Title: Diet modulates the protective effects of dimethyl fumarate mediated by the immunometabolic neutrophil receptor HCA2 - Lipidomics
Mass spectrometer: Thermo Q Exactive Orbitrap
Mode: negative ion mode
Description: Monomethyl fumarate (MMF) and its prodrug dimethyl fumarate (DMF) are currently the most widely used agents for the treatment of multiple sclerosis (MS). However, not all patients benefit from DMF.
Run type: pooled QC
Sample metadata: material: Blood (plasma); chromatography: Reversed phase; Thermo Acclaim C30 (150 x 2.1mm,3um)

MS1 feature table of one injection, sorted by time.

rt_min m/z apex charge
7.38 1155.461 3.4e4 -
7.42 1088.476 7.1e4 -
7.42 873.671 6.2e4 1
7.42 1224.446 6.1e4 -
7.42 758.535 4.8e4 -
7.42 886.544 4.4e4 -
7.42 959.536 4.3e4 -
7.42 1069.498 4.3e4 -
7.42 1204.469 4.0e4 -
7.42 865.535 3.7e4 -
7.45 1078.522 5.3e5 1
7.45 592.435 4.7e5 1
7.45 818.555 3.5e5 1
7.45 1146.510 2.9e5 1
7.45 1214.497 2.0e5 1
7.45 951.235 1.8e5 -
7.45 952.236 1.7e5 1
7.45 1282.483 1.5e5 1
7.45 481.426 1.2e5 -
7.45 608.265 1.1e5 -
7.45 720.443 1.1e5 -
7.45 888.575 9.8e4 1
7.45 1300.456 9.6e4 -
7.45 1156.462 8.2e4 1
7.45 1350.471 7.7e4 1
7.45 1418.460 7.7e4 1
7.45 1368.443 7.2e4 -
7.45 1000.507 7.0e4 1
7.45 788.430 6.1e4 -
7.45 1136.479 6.0e4 -
7.45 1095.509 5.7e4 -
7.45 1163.498 5.5e4 -
7.45 1174.432 5.3e4 -
7.45 1092.537 4.8e4 -
7.45 656.885 4.7e4 -
7.45 534.925 4.4e4 -
7.45 409.310 4.3e4 -
7.45 1042.524 4.2e4 -
7.45 459.327 4.2e4 -
7.45 1024.551 4.2e4 -
7.45 918.587 4.1e4 -
7.45 1292.434 4.1e4 -
7.45 1259.518 3.7e4 -
7.45 1160.524 3.7e4 -
7.49 960.519 5.7e5 1
7.49 1028.507 4.2e5 1
7.49 1096.494 2.6e5 1
7.49 1164.482 2.2e5 1
7.49 771.566 2.2e5 1
7.49 721.550 1.6e5 -
7.49 1218.743 1.5e5 1
7.49 831.502 1.4e5 -
7.49 1232.469 1.3e5 1
7.49 1672.074 1.3e5 1
7.49 1740.066 1.2e5 1
7.49 1604.091 1.1e5 1
7.49 711.545 9.3e4 -
7.49 1554.075 8.9e4 -
7.49 1690.050 8.5e4 -
7.49 1722.095 8.4e4 1
7.49 770.498 8.3e4 1
7.49 661.529 8.3e4 -
7.49 1106.447 8.1e4 -
7.49 1423.813 7.5e4 -
7.49 1622.062 7.4e4 1
7.49 1808.050 6.2e4 1
7.49 839.558 6.1e4 -
7.49 932.519 5.8e4 1
7.49 891.551 5.7e4 -
7.49 1038.460 5.4e4 -
7.49 1222.445 5.3e4 -
7.49 1020.485 4.8e4 -
7.49 970.468 4.4e4 -
7.49 609.341 4.1e4 -
7.49 869.574 3.7e4 -
7.49 1176.435 3.4e4 -
7.54 978.491 5.3e5 1
7.54 1046.478 4.4e5 1
7.54 820.514 3.9e5 1
7.54 901.544 3.0e5 1
7.54 1114.466 2.5e5 1
7.54 1182.452 2.0e5 1
7.54 842.555 1.3e5 1
7.54 1250.439 1.3e5 -
7.54 1318.427 1.1e5 1
7.54 870.585 1.0e5 -
7.54 1086.475 8.3e4 1
7.54 1758.035 7.1e4 1
7.54 1154.458 6.9e4 -
7.54 1056.434 6.9e4 -
7.54 1104.438 6.6e4 -
7.54 988.447 6.3e4 -
7.54 579.439 5.5e4 -
7.54 1128.483 5.4e4 -
7.54 855.504 5.2e4 -
7.54 452.922 3.9e4 -
7.59 1540.812 1.4e5 -
7.59 1608.800 5.4e4 -
7.59 791.518 4.5e4 -
7.59 969.468 3.8e4 -
7.62 916.532 1.4e5 -
7.62 1372.794 1.3e5 -
7.66 1271.746 5.3e5 1
7.66 632.493 3.7e5 1
7.66 907.535 2.3e5 -
7.66 781.487 1.8e5 1
7.66 1014.463 1.3e5 1
7.66 1276.457 1.3e5 -
7.66 795.519 1.1e5 -
7.66 1530.073 8.0e4 -
7.66 1062.465 7.5e4 1
7.66 1735.042 6.9e4 -
7.66 995.480 6.7e4 -
7.66 1344.446 6.5e4 -
7.70 1004.506 5.8e5 1
7.70 836.545 5.7e5 1
7.70 765.576 5.6e5 1
7.70 1072.493 3.9e5 1
7.70 1140.480 2.9e5 1
7.70 847.597 2.3e5 1
7.70 559.473 2.3e5 1
7.70 1556.090 2.3e5 1
7.70 1208.468 1.8e5 1
7.70 705.555 1.7e5 -
7.70 1624.077 1.6e5 1
7.70 1339.734 1.6e5 -
7.70 1692.068 1.5e5 1
7.70 844.569 1.4e5 1
7.70 924.576 1.2e5 1
7.70 1828.044 1.2e5 1
7.70 1581.092 1.1e5 -
7.70 1784.058 1.0e5 1
7.70 924.626 9.3e4 -
7.70 1896.025 8.8e4 -
7.70 1666.062 8.4e4 1
7.70 1921.027 6.8e4 -
7.70 1083.453 6.2e4 -
7.75 1656.122 6.1e5 1
7.75 1606.103 5.2e5 1
7.75 1724.110 4.7e5 -
7.75 1674.092 4.6e5 1
7.75 736.491 4.3e5 1
7.75 1742.080 4.2e5 1
7.75 786.508 4.1e5 1
7.75 864.575 3.5e5 1
7.75 1190.497 3.5e5 1
7.75 1810.067 2.9e5 1
7.75 1878.057 2.1e5 1
7.75 1946.043 1.9e5 -
7.75 894.587 1.9e5 1
7.75 996.492 1.8e5 -
7.75 976.506 1.7e5 1
7.75 867.551 1.7e5 -
7.75 2014.025 1.1e5 -
7.75 1648.079 1.1e5 1
7.75 1003.524 1.1e5 -
7.75 1760.064 1.1e5 1
7.75 875.493 9.9e4 -
7.75 1068.539 9.8e4 -
7.75 1136.525 9.3e4 -
7.75 1235.520 8.0e4 -
7.75 1852.044 7.2e4 1
7.75 1066.477 7.0e4 -
7.81 1122.510 6.2e5 1
7.81 796.514 5.1e5 1
7.81 1793.097 3.5e5 -
7.81 840.530 2.5e5 1
7.81 850.646 2.3e5 -
7.81 1258.485 2.2e5 1
7.81 850.476 2.1e5 -
7.81 1064.478 1.9e5 -
7.81 908.518 1.6e5 1
7.81 1132.466 1.5e5 -
7.81 1044.493 1.4e5 1
7.81 932.563 1.4e5 -
7.81 1326.471 1.4e5 1
7.81 1200.451 1.3e5 -
7.81 1000.551 1.2e5 -
7.81 1698.094 9.0e4 1
7.81 1112.482 8.9e4 -
7.81 1767.077 8.8e4 -
7.81 1870.025 8.2e4 -
7.81 2685.578 7.5e4 -
7.81 1394.459 6.9e4 -
7.81 1134.465 5.3e4 -
7.85 893.535 3.1e5 -
7.85 862.562 2.5e5 1
7.85 1630.103 1.6e5 1
7.85 808.550 1.5e5 -
7.85 1448.824 1.5e5 -
7.85 1580.089 1.2e5 -
7.85 2003.011 1.1e5 -
7.89 1129.468 6.1e5 1
7.89 1716.043 5.8e5 1
7.89 1663.078 4.6e5 1
7.89 1731.067 4.4e5 1
7.89 703.539 4.3e5 1
7.89 1807.010 4.2e5 1
7.89 1197.455 3.8e5 -
7.89 1613.061 3.5e5 1
